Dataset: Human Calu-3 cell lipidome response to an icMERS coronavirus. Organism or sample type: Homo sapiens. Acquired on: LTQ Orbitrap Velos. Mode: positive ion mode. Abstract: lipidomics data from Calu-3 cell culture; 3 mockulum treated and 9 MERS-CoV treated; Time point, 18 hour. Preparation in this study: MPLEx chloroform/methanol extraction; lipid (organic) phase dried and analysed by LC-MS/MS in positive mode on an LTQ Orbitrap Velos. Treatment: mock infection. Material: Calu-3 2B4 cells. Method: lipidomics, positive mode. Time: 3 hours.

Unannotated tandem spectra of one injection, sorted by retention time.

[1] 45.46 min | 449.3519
[
141.0336 ... 1.00
142.0363 ... 0.80
290.1505 ... 0.77
291.1248 ... 0.74
309.1741 ... 0.44
308.1611 ... 0.41
431.3734 ... 0.38
85.1145 ... 0.34
289.0760 ... 0.31
99.0355 ... 0.29
100.0395 ... 0.18
86.0631 ... 0.18
143.0124 ... 0.17
307.1762 ... 0.11
]

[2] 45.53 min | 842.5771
[
657.6868 ... 1.00
824.6349 ... 0.98
500.4937 ... 0.87
518.5190 ... 0.85
723.6638 ... 0.76
262.2070 ... 0.74
680.7334 ... 0.55
782.6359 ... 0.52
463.2573 ... 0.42
470.4790 ... 0.38
662.5839 ... 0.32
469.3417 ... 0.32
825.4597 ... 0.30
755.3853 ... 0.30
]

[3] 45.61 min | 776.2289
[
184.0731 ... 1.00
355.0695 ... 0.14
281.0512 ... 0.10
285.0093 ... 0.10
341.0175 ... 0.09
266.9995 ... 0.06
299.0616 ... 0.06
223.0639 ... 0.05
185.0773 ... 0.05
359.0288 ... 0.05
225.0423 ... 0.04
124.9997 ... 0.04
149.0447 ... 0.04
]

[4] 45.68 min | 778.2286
[
184.0731 ... 1.00
355.0694 ... 0.24
357.0669 ... 0.19
281.0510 ... 0.09
341.0172 ... 0.09
356.0705 ... 0.08
285.0098 ... 0.06
359.0297 ... 0.06
223.0632 ... 0.06
343.0155 ... 0.05
283.0473 ... 0.05
299.0598 ... 0.05
361.0251 ... 0.04
149.0449 ... 0.04
]

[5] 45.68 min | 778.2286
[
743.1162 ... 1.00
505.1574 ... 0.46
431.1022 ... 0.22
503.1801 ... 0.19
373.1062 ... 0.18
447.2089 ... 0.17
281.0161 ... 0.17
429.1326 ... 0.14
357.0848 ... 0.13
371.0742 ... 0.13
504.1768 ... 0.12
355.0369 ... 0.12
445.1335 ... 0.10
184.0227 ... 0.10
]

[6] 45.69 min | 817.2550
[
799.6411 ... 1.00
800.7332 ... 0.48
463.2925 ... 0.41
183.9568 ... 0.40
798.7713 ... 0.33
645.5532 ... 0.28
461.2156 ... 0.26
757.5109 ... 0.13
755.8552 ... 0.13
437.3563 ... 0.12
219.1678 ... 0.12
657.5760 ... 0.11
774.6573 ... 0.11
633.0110 ... 0.10
]

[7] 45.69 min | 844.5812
[
264.2685 ... 1.00
184.0731 ... 0.15
252.2682 ... 0.14
282.2795 ... 0.11
541.4779 ... 0.06
504.5172 ... 0.04
418.4076 ... 0.03
236.0159 ... 0.03
189.0354 ... 0.03
222.0127 ... 0.03
397.2934 ... 0.03
295.1977 ... 0.03
91.0575 ... 0.03
286.9919 ... 0.03
]

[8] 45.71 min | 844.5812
[
659.6733 ... 1.00
264.2553 ... 0.89
520.5736 ... 0.82
724.7105 ... 0.33
504.6538 ... 0.14
826.8646 ... 0.11
743.6416 ... 0.10
672.6840 ... 0.10
645.6837 ... 0.10
788.5732 ... 0.07
222.0911 ... 0.06
785.7430 ... 0.06
464.2993 ... 0.05
682.6523 ... 0.04
]

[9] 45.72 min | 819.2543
[
801.6581 ... 1.00
507.2322 ... 0.85
481.3510 ... 0.72
800.7376 ... 0.57
634.6585 ... 0.48
184.0616 ... 0.34
759.6660 ... 0.28
701.4926 ... 0.27
433.3441 ... 0.23
464.2589 ... 0.20
646.5487 ... 0.20
757.6595 ... 0.19
723.7418 ... 0.19
721.6663 ... 0.19
]

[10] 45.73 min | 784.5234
[
184.0731 ... 1.00
219.1740 ... 0.11
599.5043 ... 0.08
313.2735 ... 0.07
220.1777 ... 0.04
339.2888 ... 0.04
340.2932 ... 0.04
227.1998 ... 0.03
120.9659 ... 0.03
326.2759 ... 0.03
325.2740 ... 0.03
146.9814 ... 0.03
445.2339 ... 0.03
459.2477 ... 0.03
]

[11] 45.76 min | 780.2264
[
255.2315 ... 1.00
227.2003 ... 0.95
184.0731 ... 0.39
357.0672 ... 0.06
185.0766 ... 0.04
355.0684 ... 0.02
359.0688 ... 0.02
356.0665 ... 0.02
]

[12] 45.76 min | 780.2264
[
745.0392 ... 1.00
255.1980 ... 0.94
227.1451 ... 0.82
507.1516 ... 0.31
505.1846 ... 0.27
373.1150 ... 0.21
431.1407 ... 0.19
506.1686 ... 0.17
283.0513 ... 0.13
357.1168 ... 0.12
447.2072 ... 0.11
433.0861 ... 0.10
449.2447 ... 0.10
184.0771 ... 0.10
]

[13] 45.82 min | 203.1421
[
175.2042 ... 1.00
185.1006 ... 0.63
161.1740 ... 0.44
143.0227 ... 0.44
147.0724 ... 0.29
121.0835 ... 0.26
101.0717 ... 0.12
185.9954 ... 0.10
192.9847 ... 0.09
133.0752 ... 0.08
142.0853 ... 0.08
188.1809 ... 0.08
145.0337 ... 0.08
150.0600 ... 0.07
]

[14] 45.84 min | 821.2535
[
483.2755 ... 1.00
459.3657 ... 0.69
626.9646 ... 0.50
803.6584 ... 0.32
723.7630 ... 0.28
761.7045 ... 0.28
457.3237 ... 0.18
720.4694 ... 0.18
805.0793 ... 0.16
509.4240 ... 0.15
184.0469 ... 0.13
762.7264 ... 0.12
802.8293 ... 0.11
622.4879 ... 0.10
]

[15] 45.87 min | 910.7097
[
650.6298 ... 1.00
649.6490 ... 0.60
648.7005 ... 0.46
283.0619 ... 0.36
474.3026 ... 0.35
893.0110 ... 0.33
692.4419 ... 0.32
651.5596 ... 0.20
791.7444 ... 0.15
285.0253 ... 0.14
851.7344 ... 0.14
822.7200 ... 0.11
836.6080 ... 0.10
647.6715 ... 0.09
]

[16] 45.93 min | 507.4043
[
489.5349 ... 1.00
490.5439 ... 0.20
471.6734 ... 0.11
447.3985 ... 0.10
461.5561 ... 0.10
450.0926 ... 0.10
448.4979 ... 0.09
488.5273 ... 0.08
419.3161 ... 0.07
283.1005 ... 0.05
253.0280 ... 0.05
271.0784 ... 0.04
451.5107 ... 0.03
395.1699 ... 0.03
]

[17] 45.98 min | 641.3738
[
517.5578 ... 1.00
623.6480 ... 0.71
624.6053 ... 0.57
194.9502 ... 0.42
581.4472 ... 0.18
495.6679 ... 0.14
469.3645 ... 0.12
605.6570 ... 0.10
583.4640 ... 0.09
438.6979 ... 0.09
283.2800 ... 0.08
353.1612 ... 0.07
553.5479 ... 0.07
369.2811 ... 0.06
]

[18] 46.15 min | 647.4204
[
591.3588 ... 1.00
647.4221 ... 0.83
535.2969 ... 0.51
479.2344 ... 0.06
]

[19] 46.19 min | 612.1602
[
281.0508 ... 1.00
355.0701 ... 0.87
299.0616 ... 0.68
223.0639 ... 0.67
225.0428 ... 0.49
550.3308 ... 0.41
311.2949 ... 0.36
285.0085 ... 0.36
266.9994 ... 0.25
207.0324 ... 0.21
221.0858 ... 0.18
255.2348 ... 0.17
499.5732 ... 0.15
357.0655 ... 0.15
]

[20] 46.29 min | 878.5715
[
793.4957 ... 1.00
791.4584 ... 0.25
184.0729 ... 0.17
286.9901 ... 0.05
463.2204 ... 0.05
509.2004 ... 0.03
591.0217 ... 0.02
350.6955 ... 0.02
]

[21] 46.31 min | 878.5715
[
793.5585 ... 1.00
791.5073 ... 0.36
618.6356 ... 0.22
286.9236 ... 0.19
860.7274 ... 0.16
792.5143 ... 0.11
794.6879 ... 0.09
617.9196 ... 0.06
693.8099 ... 0.05
819.7654 ... 0.05
861.5864 ... 0.05
577.6432 ... 0.04
579.6438 ... 0.04
820.7839 ... 0.03
]

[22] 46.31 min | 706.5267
[
184.0733 ... 1.00
185.0770 ... 0.24
186.0778 ... 0.10
124.9997 ... 0.03
]

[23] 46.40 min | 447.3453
[
289.1304 ... 1.00
141.0797 ... 0.77
307.1838 ... 0.27
85.0758 ... 0.22
99.0481 ... 0.18
148.9724 ... 0.08
167.0099 ... 0.02
]

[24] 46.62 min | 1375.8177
[
1375.8204 ... 1.00
1316.1260 ... 0.73
975.5240 ... 0.48
1248.4783 ... 0.40
1289.4725 ... 0.37
687.6173 ... 0.33
964.1443 ... 0.31
1103.8135 ... 0.30
863.9583 ... 0.25
1357.8934 ... 0.23
890.4747 ... 0.16
1026.5171 ... 0.15
835.6344 ... 0.14
990.7145 ... 0.13
]

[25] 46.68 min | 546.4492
[
447.3273 ... 1.00
529.4083 ... 0.35
528.5326 ... 0.34
486.3321 ... 0.04
511.5043 ... 0.03
510.4621 ... 0.02
403.3764 ... 0.02
448.0097 ... 0.02
501.5815 ... 0.02
527.5488 ... 0.02
]

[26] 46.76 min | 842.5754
[
741.4713 ... 1.00
824.2158 ... 0.39
657.7551 ... 0.36
768.4537 ... 0.36
487.2653 ... 0.29
463.2776 ... 0.23
783.5607 ... 0.21
825.6726 ... 0.14
500.5765 ... 0.14
726.4557 ... 0.13
757.4866 ... 0.12
393.1231 ... 0.12
518.4196 ... 0.12
640.8271 ... 0.11
]

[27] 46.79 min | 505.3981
[
487.4088 ... 1.00
497.2709 ... 0.47
488.2459 ... 0.24
407.3855 ... 0.17
469.5646 ... 0.13
433.4564 ... 0.12
445.4026 ... 0.12
461.4048 ... 0.10
390.4142 ... 0.10
431.4611 ... 0.09
475.7246 ... 0.08
447.4584 ... 0.08
449.4381 ... 0.07
293.0984 ... 0.07
]

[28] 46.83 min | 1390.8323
[
706.6285 ... 1.00
1320.1217 ... 0.52
1137.6852 ... 0.35
1320.8766 ... 0.33
1293.6534 ... 0.31
633.7822 ... 0.30
1035.4025 ... 0.18
1356.9458 ... 0.15
1168.1041 ... 0.15
447.1193 ... 0.15
1043.0118 ... 0.14
844.6841 ... 0.13
1371.9437 ... 0.13
1334.8545 ... 0.12
]

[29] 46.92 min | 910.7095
[
283.1182 ... 1.00
650.5524 ... 0.98
648.6484 ... 0.41
651.6451 ... 0.28
893.8343 ... 0.25
649.6331 ... 0.25
892.6835 ... 0.23
851.5130 ... 0.22
628.5778 ... 0.21
285.0595 ... 0.20
850.5581 ... 0.18
826.0303 ... 0.16
284.0831 ... 0.15
726.7265 ... 0.13
]

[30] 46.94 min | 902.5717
[
470.3494 ... 1.00
469.3992 ... 0.89
455.3826 ... 0.83
456.3693 ... 0.64
884.7353 ... 0.51
885.7807 ... 0.35
817.5746 ... 0.26
842.7910 ... 0.17
286.9702 ... 0.16
717.8071 ... 0.15
642.8551 ... 0.15
463.3383 ... 0.15
603.5436 ... 0.15
612.5303 ... 0.15
]

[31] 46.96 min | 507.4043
[
489.4741 ... 1.00
123.1163 ... 0.90
243.0190 ... 0.78
346.8658 ... 0.64
109.1011 ... 0.63
225.0090 ... 0.60
271.0477 ... 0.59
145.8439 ... 0.59
149.1325 ... 0.48
477.3574 ... 0.41
129.8847 ... 0.40
121.1152 ... 0.40
130.0395 ... 0.39
97.1001 ... 0.39
]

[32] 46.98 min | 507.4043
[
489.5054 ... 1.00
447.5481 ... 0.16
490.5413 ... 0.10
449.5009 ... 0.10
462.5226 ... 0.09
448.4295 ... 0.07
445.3925 ... 0.07
365.2195 ... 0.07
419.3407 ... 0.06
253.0922 ... 0.05
225.0556 ... 0.05
450.1598 ... 0.05
307.2152 ... 0.05
451.6802 ... 0.05
]

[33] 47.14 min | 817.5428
[
219.1341 ... 1.00
744.5795 ... 0.53
688.4778 ... 0.29
743.9698 ... 0.22
632.4081 ... 0.17
576.2661 ... 0.15
526.3320 ... 0.11
203.1257 ... 0.06
687.7532 ... 0.05
799.7532 ... 0.05
800.8615 ... 0.03
535.5975 ... 0.03
470.2200 ... 0.03
758.6873 ... 0.02
]

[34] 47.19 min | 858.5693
[
184.0732 ... 1.00
283.0183 ... 0.23
207.9977 ... 0.17
651.5362 ... 0.05
602.7211 ... 0.04
120.9664 ... 0.04
475.1916 ... 0.04
593.1575 ... 0.04
693.8678 ... 0.04
796.6834 ... 0.04
465.1334 ... 0.04
338.2255 ... 0.04
164.8830 ... 0.04
174.9588 ... 0.04
]

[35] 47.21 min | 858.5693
[
673.7391 ... 1.00
659.6755 ... 0.75
840.7921 ... 0.70
771.6825 ... 0.57
598.6726 ... 0.50
799.6702 ... 0.50
503.3565 ... 0.37
184.0689 ... 0.32
283.0855 ... 0.24
800.6240 ... 0.24
651.7829 ... 0.23
841.7850 ... 0.22
743.8234 ... 0.20
798.7264 ... 0.19
]

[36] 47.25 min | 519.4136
[
501.6079 ... 1.00
463.4529 ... 0.49
502.4862 ... 0.21
265.2900 ... 0.19
459.4500 ... 0.17
475.5250 ... 0.13
483.4863 ... 0.10
363.3413 ... 0.10
500.9915 ... 0.10
462.7511 ... 0.09
311.3112 ... 0.08
461.5230 ... 0.08
477.4591 ... 0.07
484.3547 ... 0.07
]

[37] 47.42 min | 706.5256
[
184.0123 ... 1.00
185.0143 ... 0.23
185.9783 ... 0.11
688.6609 ... 0.04
470.5064 ... 0.02
]

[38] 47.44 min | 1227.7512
[
1209.9531 ... 1.00
819.5670 ... 0.40
683.1586 ... 0.34
1099.7651 ... 0.27
1168.0804 ... 0.26
801.7394 ... 0.26
1210.7679 ... 0.25
572.3394 ... 0.23
915.9584 ... 0.21
859.4609 ... 0.20
798.1933 ... 0.19
973.0530 ... 0.18
867.5940 ... 0.18
955.3569 ... 0.18
]

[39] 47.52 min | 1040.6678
[
1022.6353 ... 1.00
536.5493 ... 0.39
860.6703 ... 0.17
554.5784 ... 0.08
1023.8590 ... 0.08
955.5836 ... 0.04
878.8012 ... 0.04
716.6116 ... 0.03
900.7155 ... 0.03
698.7535 ... 0.03
981.9138 ... 0.03
981.0323 ... 0.03
817.5163 ... 0.03
264.3205 ... 0.02
]

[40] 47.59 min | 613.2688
[
596.1178 ... 1.00
239.1692 ... 0.52
327.2669 ... 0.45
339.9689 ... 0.28
594.4230 ... 0.06
269.1495 ... 0.03
]

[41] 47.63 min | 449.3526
[
290.1818 ... 1.00
141.0738 ... 0.82
291.1711 ... 0.78
142.0819 ... 0.71
309.2044 ... 0.66
148.9482 ... 0.59
308.1829 ... 0.57
149.9525 ... 0.49
289.1458 ... 0.39
431.5237 ... 0.32
85.0352 ... 0.28
337.3535 ... 0.25
168.0000 ... 0.22
150.9842 ... 0.20
]

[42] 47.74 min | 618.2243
[
618.2263 ... 1.00
269.1093 ... 0.06
382.1822 ... 0.06
331.1009 ... 0.06
112.0438 ... 0.06
419.3446 ... 0.06
284.2133 ... 0.06
561.5979 ... 0.05
352.3116 ... 0.05
167.8732 ... 0.05
344.2753 ... 0.05
169.0840 ... 0.05
]

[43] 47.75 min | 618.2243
[
599.6306 ... 1.00
600.6073 ... 0.87
601.5176 ... 0.39
558.5924 ... 0.20
557.6124 ... 0.16
559.6481 ... 0.14
572.5901 ... 0.13
582.7223 ... 0.12
334.4080 ... 0.12
560.6855 ... 0.12
351.3825 ... 0.10
354.4243 ... 0.08
576.5276 ... 0.08
581.2706 ... 0.08
]

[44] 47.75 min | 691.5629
[
184.0732 ... 1.00
185.0768 ... 0.29
186.0777 ... 0.13
]

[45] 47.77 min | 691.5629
[
184.0033 ... 1.00
185.0155 ... 0.32
673.6236 ... 0.17
186.0019 ... 0.15
]

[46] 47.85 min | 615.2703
[
598.1152 ... 1.00
239.1570 ... 0.36
328.3208 ... 0.21
240.2042 ... 0.13
327.2740 ... 0.12
241.2522 ... 0.11
342.0530 ... 0.10
596.8340 ... 0.08
341.1174 ... 0.07
340.0446 ... 0.05
329.3104 ... 0.03
595.7753 ... 0.03
]

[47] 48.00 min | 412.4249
[
394.4116 ... 1.00
395.3738 ... 0.54
301.1921 ... 0.42
300.3301 ... 0.22
377.4649 ... 0.16
217.0266 ... 0.15
218.0931 ... 0.14
352.4207 ... 0.12
324.3624 ... 0.12
366.1933 ... 0.09
354.3092 ... 0.09
404.2387 ... 0.09
342.3692 ... 0.08
281.2950 ... 0.07
]

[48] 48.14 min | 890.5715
[
286.9904 ... 1.00
287.9935 ... 0.14
803.5592 ... 0.06
305.0017 ... 0.05
728.4699 ... 0.05
184.0726 ... 0.04
268.9804 ... 0.04
465.1190 ... 0.03
659.3428 ... 0.02
458.6918 ... 0.02
104.8779 ... 0.02
341.4126 ... 0.02
325.0640 ... 0.02
280.8249 ... 0.02
]

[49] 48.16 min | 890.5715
[
286.9130 ... 1.00
872.8223 ... 0.48
287.9631 ... 0.32
803.6107 ... 0.15
830.6408 ... 0.13
872.0809 ... 0.08
873.7003 ... 0.08
283.1541 ... 0.07
288.9989 ... 0.06
625.9575 ... 0.06
648.5961 ... 0.06
268.9579 ... 0.06
728.6166 ... 0.06
817.8455 ... 0.05
]

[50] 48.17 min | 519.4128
[
345.4181 ... 1.00
273.7364 ... 0.84
423.2871 ... 0.79
113.0672 ... 0.71
428.0674 ... 0.67
140.1031 ... 0.65
]

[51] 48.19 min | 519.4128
[
501.5300 ... 1.00
459.4079 ... 0.10
502.5495 ... 0.10
262.1969 ... 0.08
483.5379 ... 0.08
461.4383 ... 0.08
500.7541 ... 0.07
445.3892 ... 0.07
263.2636 ... 0.06
463.4529 ... 0.05
477.3656 ... 0.05
253.2148 ... 0.04
503.2434 ... 0.04
510.3907 ... 0.04
]

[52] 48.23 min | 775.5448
[
184.0732 ... 1.00
339.2895 ... 0.14
185.0773 ... 0.13
592.4947 ... 0.04
590.5245 ... 0.04
576.5057 ... 0.03
98.9838 ... 0.02
]

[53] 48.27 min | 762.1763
[
744.9788 ... 1.00
183.9834 ... 0.71
727.1176 ... 0.26
655.0662 ... 0.25
621.5670 ... 0.18
184.9635 ... 0.11
743.7695 ... 0.10
623.0438 ... 0.07
711.1619 ... 0.06
563.6016 ... 0.06
577.5903 ... 0.06
663.5321 ... 0.05
745.7529 ... 0.04
726.0016 ... 0.04
]

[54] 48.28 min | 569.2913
[
457.1689 ... 1.00
401.1065 ... 0.19
513.2314 ... 0.16
]

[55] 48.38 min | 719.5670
[
183.9440 ... 1.00
701.6172 ... 0.16
719.5726 ... 0.03
184.8405 ... 0.02
]

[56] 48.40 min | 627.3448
[
313.2981 ... 1.00
371.3104 ... 0.92
341.3070 ... 0.90
339.2946 ... 0.82
609.4934 ... 0.76
342.4062 ... 0.67
203.0975 ... 0.49
239.2736 ... 0.48
315.1685 ... 0.46
297.3077 ... 0.39
201.0786 ... 0.31
145.0513 ... 0.29
173.0269 ... 0.26
161.0747 ... 0.24
]

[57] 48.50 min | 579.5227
[
266.2470 ... 1.00
265.2403 ... 0.88
239.1729 ... 0.44
240.2884 ... 0.40
504.5999 ... 0.23
322.2884 ... 0.23
248.2520 ... 0.18
247.1919 ... 0.18
321.3047 ... 0.13
267.2296 ... 0.12
561.5338 ... 0.11
135.0322 ... 0.11
137.0067 ... 0.10
149.0569 ... 0.10
]

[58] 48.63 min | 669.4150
[
651.5428 ... 1.00
611.3939 ... 0.94
283.2500 ... 0.16
650.6509 ... 0.16
501.6833 ... 0.11
337.2400 ... 0.09
423.3530 ... 0.09
475.2599 ... 0.09
295.3173 ... 0.08
552.6426 ... 0.08
652.2465 ... 0.07
593.4835 ... 0.07
581.3597 ... 0.07
363.3626 ... 0.07
]

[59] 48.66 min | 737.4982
[
482.4518 ... 1.00
483.3982 ... 0.77
183.9572 ... 0.38
719.5829 ... 0.34
596.5598 ... 0.32
678.5757 ... 0.25
677.5103 ... 0.23
679.6239 ... 0.22
552.4564 ... 0.19
639.4183 ... 0.18
718.8620 ... 0.14
720.5075 ... 0.09
464.4628 ... 0.09
184.9920 ... 0.08
]

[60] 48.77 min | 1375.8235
[
1357.9852 ... 1.00
1358.6029 ... 0.46
1322.9017 ... 0.42
1201.0273 ... 0.40
859.6761 ... 0.33
1078.6056 ... 0.33
540.6238 ... 0.33
864.4619 ... 0.33
1341.1620 ... 0.29
1034.3652 ... 0.26
690.4643 ... 0.24
1088.0275 ... 0.22
366.1923 ... 0.21
897.6797 ... 0.21
]

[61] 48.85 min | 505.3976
[
239.0980 ... 1.00
134.9623 ... 0.93
447.3682 ... 0.91
384.1807 ... 0.89
185.1525 ... 0.84
189.7843 ... 0.82
232.0066 ... 0.81
242.2340 ... 0.78
288.0475 ... 0.76
]

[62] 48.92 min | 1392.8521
[
1392.8632 ... 1.00
1375.2627 ... 0.57
715.9246 ... 0.31
1037.3788 ... 0.28
915.9385 ... 0.26
1253.3281 ... 0.24
900.6965 ... 0.23
905.8540 ... 0.22
861.7786 ... 0.22
878.7760 ... 0.22
859.7740 ... 0.20
1229.2515 ... 0.19
1128.6639 ... 0.19
617.6554 ... 0.18
]

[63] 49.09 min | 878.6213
[
860.6996 ... 1.00
536.5753 ... 0.31
819.6516 ... 0.12
818.5793 ... 0.08
554.6195 ... 0.05
518.5952 ... 0.05
698.5550 ... 0.05
861.8081 ... 0.04
577.7197 ... 0.02
820.8245 ... 0.02
579.7750 ... 0.02
791.7327 ... 0.02
]

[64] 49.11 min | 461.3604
[
289.1116 ... 1.00
303.1496 ... 0.80
141.0334 ... 0.73
155.0778 ... 0.63
307.2059 ... 0.46
99.0527 ... 0.43
85.0412 ... 0.34
321.2082 ... 0.33
148.9722 ... 0.16
113.0655 ... 0.09
302.0046 ... 0.03
443.4565 ... 0.03
166.9967 ... 0.03
]

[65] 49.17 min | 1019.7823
[
759.5184 ... 1.00
983.8209 ... 0.21
1001.9370 ... 0.14
932.2098 ... 0.13
959.8939 ... 0.11
758.6765 ... 0.11
934.1770 ... 0.11
1003.0204 ... 0.10
961.8086 ... 0.08
687.7767 ... 0.07
763.5652 ... 0.07
760.4451 ... 0.06
499.3995 ... 0.06
881.7025 ... 0.06
]

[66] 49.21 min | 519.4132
[
221.0844 ... 1.00
222.0847 ... 0.32
149.0451 ... 0.32
223.0802 ... 0.31
225.0422 ... 0.28
357.0641 ... 0.21
239.0954 ... 0.20
147.0647 ... 0.20
343.0147 ... 0.19
449.0628 ... 0.18
312.9981 ... 0.16
151.0419 ... 0.14
360.0218 ... 0.13
485.0335 ... 0.13
]

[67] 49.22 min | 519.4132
[
501.5153 ... 1.00
223.1376 ... 0.53
357.2066 ... 0.50
221.1046 ... 0.45
431.2172 ... 0.30
222.0840 ... 0.25
461.5033 ... 0.18
355.0695 ... 0.17
297.2075 ... 0.16
356.1733 ... 0.14
239.0433 ... 0.12
264.3105 ... 0.10
502.4000 ... 0.10
483.5306 ... 0.08
]

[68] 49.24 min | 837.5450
[
184.0731 ... 1.00
652.5449 ... 0.15
146.9816 ... 0.13
185.0781 ... 0.12
699.2098 ... 0.11
569.4609 ... 0.10
654.5076 ... 0.09
752.5069 ... 0.09
461.3361 ... 0.07
590.7600 ... 0.07
179.0559 ... 0.07
96.8884 ... 0.07
260.8237 ... 0.07
531.6515 ... 0.06
]

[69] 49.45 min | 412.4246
[
394.4212 ... 1.00
395.3490 ... 0.15
301.2173 ... 0.13
370.3362 ... 0.03
217.0291 ... 0.03
377.3158 ... 0.03
325.2246 ... 0.03
354.3197 ... 0.03
218.0753 ... 0.02
376.4375 ... 0.02
353.2802 ... 0.02
229.2182 ... 0.02
]

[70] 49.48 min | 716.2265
[
184.0731 ... 1.00
355.0695 ... 0.51
237.0793 ... 0.29
341.0176 ... 0.21
359.0284 ... 0.13
281.0511 ... 0.11
285.0099 ... 0.11
429.0879 ... 0.08
299.0615 ... 0.07
223.0637 ... 0.06
266.9984 ... 0.06
185.0766 ... 0.06
149.0448 ... 0.05
225.0433 ... 0.03
]

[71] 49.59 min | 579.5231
[
266.2484 ... 1.00
265.2383 ... 0.99
239.1996 ... 0.53
240.1921 ... 0.44
322.2948 ... 0.43
504.5579 ... 0.30
321.3736 ... 0.29
561.5699 ... 0.25
247.2341 ... 0.19
267.2503 ... 0.18
323.3889 ... 0.17
248.2992 ... 0.17
467.3776 ... 0.16
135.0200 ... 0.15
]

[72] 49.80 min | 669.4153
[
499.2382 ... 1.00
555.3013 ... 0.83
556.3041 ... 0.38
500.2431 ... 0.34
250.2528 ... 0.33
251.2560 ... 0.23
611.3660 ... 0.21
264.2693 ... 0.10
387.0970 ... 0.09
612.3751 ... 0.09
268.2732 ... 0.05
460.4469 ... 0.05
184.0732 ... 0.04
542.5995 ... 0.04
]

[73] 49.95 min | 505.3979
[
487.3966 ... 1.00
488.5049 ... 0.27
447.3329 ... 0.10
445.3328 ... 0.09
469.5717 ... 0.07
497.1973 ... 0.06
433.4199 ... 0.06
283.0723 ... 0.05
417.3357 ... 0.05
459.5544 ... 0.05
281.1387 ... 0.04
299.2745 ... 0.03
220.1454 ... 0.03
351.3071 ... 0.03
]

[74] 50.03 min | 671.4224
[
653.5872 ... 1.00
613.4360 ... 0.63
612.4717 ... 0.60
611.5115 ... 0.27
652.6866 ... 0.22
595.3997 ... 0.20
654.5574 ... 0.17
251.2458 ... 0.13
614.4468 ... 0.13
618.5510 ... 0.10
615.5824 ... 0.09
635.5754 ... 0.09
489.5278 ... 0.09
626.3506 ... 0.07
]

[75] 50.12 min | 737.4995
[
184.0732 ... 1.00
597.4869 ... 0.25
311.2579 ... 0.20
640.4427 ... 0.07
185.0768 ... 0.06
237.2213 ... 0.03
203.1793 ... 0.03
95.0854 ... 0.02
135.1164 ... 0.02
]

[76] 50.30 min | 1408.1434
[
704.6417 ... 1.00
703.7710 ... 1.00
887.6522 ... 0.79
886.6759 ... 0.55
705.5708 ... 0.25
888.6154 ... 0.22
718.6577 ... 0.04
717.6337 ... 0.03
686.6484 ... 0.03
685.6343 ... 0.03
]

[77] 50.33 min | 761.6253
[
183.9698 ... 1.00
576.5966 ... 0.25
185.0122 ... 0.19
703.5822 ... 0.16
702.6437 ... 0.09
743.5741 ... 0.06
505.0981 ... 0.04
664.5605 ... 0.04
523.4260 ... 0.04
752.5167 ... 0.04
744.8006 ... 0.03
663.5420 ... 0.03
621.5872 ... 0.03
620.7743 ... 0.03
]

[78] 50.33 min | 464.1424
[
343.0152 ... 1.00
361.0260 ... 0.59
431.0867 ... 0.33
149.0447 ... 0.20
342.0176 ... 0.20
341.0179 ... 0.15
359.0293 ... 0.12
360.0283 ... 0.10
147.0651 ... 0.07
151.0418 ... 0.05
225.0567 ... 0.03
451.7321 ... 0.03
246.0762 ... 0.03
207.0368 ... 0.03
]

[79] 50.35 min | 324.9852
[
307.2458 ... 1.00
306.2105 ... 0.41
265.2693 ... 0.24
267.1176 ... 0.16
271.2692 ... 0.13
237.1733 ... 0.12
289.2292 ... 0.11
163.0783 ... 0.11
95.1322 ... 0.09
251.2189 ... 0.07
151.0843 ... 0.07
197.1666 ... 0.07
293.2745 ... 0.07
139.1710 ... 0.07
]

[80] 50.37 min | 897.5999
[
703.5878 ... 1.00
879.7570 ... 0.34
637.6751 ... 0.20
712.5599 ... 0.16
861.3485 ... 0.16
713.5775 ... 0.13
811.6589 ... 0.12
853.7761 ... 0.11
766.7585 ... 0.09
341.3570 ... 0.09
714.6654 ... 0.08
711.8672 ... 0.07
790.4630 ... 0.06
666.5672 ... 0.06
]

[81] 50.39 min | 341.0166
[
324.9904 ... 1.00
285.2434 ... 0.32
267.2081 ... 0.13
95.0199 ... 0.13
97.0975 ... 0.12
109.0334 ... 0.11
81.0960 ... 0.11
123.0906 ... 0.10
111.0456 ... 0.06
83.0615 ... 0.06
137.0503 ... 0.06
249.1777 ... 0.04
265.3289 ... 0.04
85.0405 ... 0.04
]

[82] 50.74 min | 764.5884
[
706.6154 ... 1.00
579.6281 ... 0.29
623.5672 ... 0.11
578.6296 ... 0.05
666.5633 ... 0.04
183.9859 ... 0.04
577.7060 ... 0.04
]

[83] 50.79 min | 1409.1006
[
889.6222 ... 1.00
706.5868 ... 0.72
703.6203 ... 0.60
890.6150 ... 0.45
707.5603 ... 0.31
704.6173 ... 0.24
720.5924 ... 0.08
717.6239 ... 0.04
721.6064 ... 0.03
705.6877 ... 0.03
]

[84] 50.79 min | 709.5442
[
184.0733 ... 1.00
185.0769 ... 0.36
186.0777 ... 0.27
124.9998 ... 0.07
187.0812 ... 0.03
]

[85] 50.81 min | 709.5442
[
183.9814 ... 1.00
184.9837 ... 0.34
185.9690 ... 0.20
]

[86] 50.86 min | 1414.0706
[
706.7567 ... 1.00
707.6421 ... 0.99
708.5834 ... 0.22
721.6581 ... 0.16
720.6650 ... 0.13
890.6747 ... 0.08
889.6422 ... 0.05
1353.9863 ... 0.04
722.6327 ... 0.03
1355.0497 ... 0.02
891.6456 ... 0.02
]

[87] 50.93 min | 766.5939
[
184.0732 ... 1.00
583.4695 ... 0.68
707.4608 ... 0.41
146.9818 ... 0.40
561.4868 ... 0.21
668.4583 ... 0.15
625.5140 ... 0.12
185.0771 ... 0.09
341.3060 ... 0.03
186.0774 ... 0.02
]

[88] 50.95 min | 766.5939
[
707.5272 ... 1.00
708.6369 ... 0.56
625.4827 ... 0.28
583.4975 ... 0.19
668.6123 ... 0.12
183.9520 ... 0.07
749.6144 ... 0.03
748.6332 ... 0.03
341.3823 ... 0.02
]

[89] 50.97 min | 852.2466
[
817.1736 ... 1.00
355.0755 ... 0.43
357.1028 ... 0.28
356.0982 ... 0.16
653.7111 ... 0.13
505.2339 ... 0.12
371.1124 ... 0.12
579.1604 ... 0.11
447.1945 ... 0.11
445.1266 ... 0.09
281.0853 ... 0.08
429.1583 ... 0.08
373.1546 ... 0.08
431.2285 ... 0.07
]

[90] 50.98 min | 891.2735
[
707.6187 ... 1.00
729.7053 ... 0.79
728.7039 ... 0.57
708.7505 ... 0.50
873.8611 ... 0.48
872.8030 ... 0.45
803.7446 ... 0.35
628.7588 ... 0.32
831.7531 ... 0.21
804.7062 ... 0.18
706.6775 ... 0.17
631.8605 ... 0.16
505.3997 ... 0.14
670.8395 ... 0.13
]

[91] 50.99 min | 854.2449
[
819.1700 ... 1.00
357.0554 ... 0.41
355.0764 ... 0.26
356.0644 ... 0.20
818.3549 ... 0.18
357.9903 ... 0.16
447.1783 ... 0.14
359.0936 ... 0.14
373.0716 ... 0.12
505.1540 ... 0.11
795.6176 ... 0.10
507.1219 ... 0.10
448.1711 ... 0.09
431.0330 ... 0.08
]
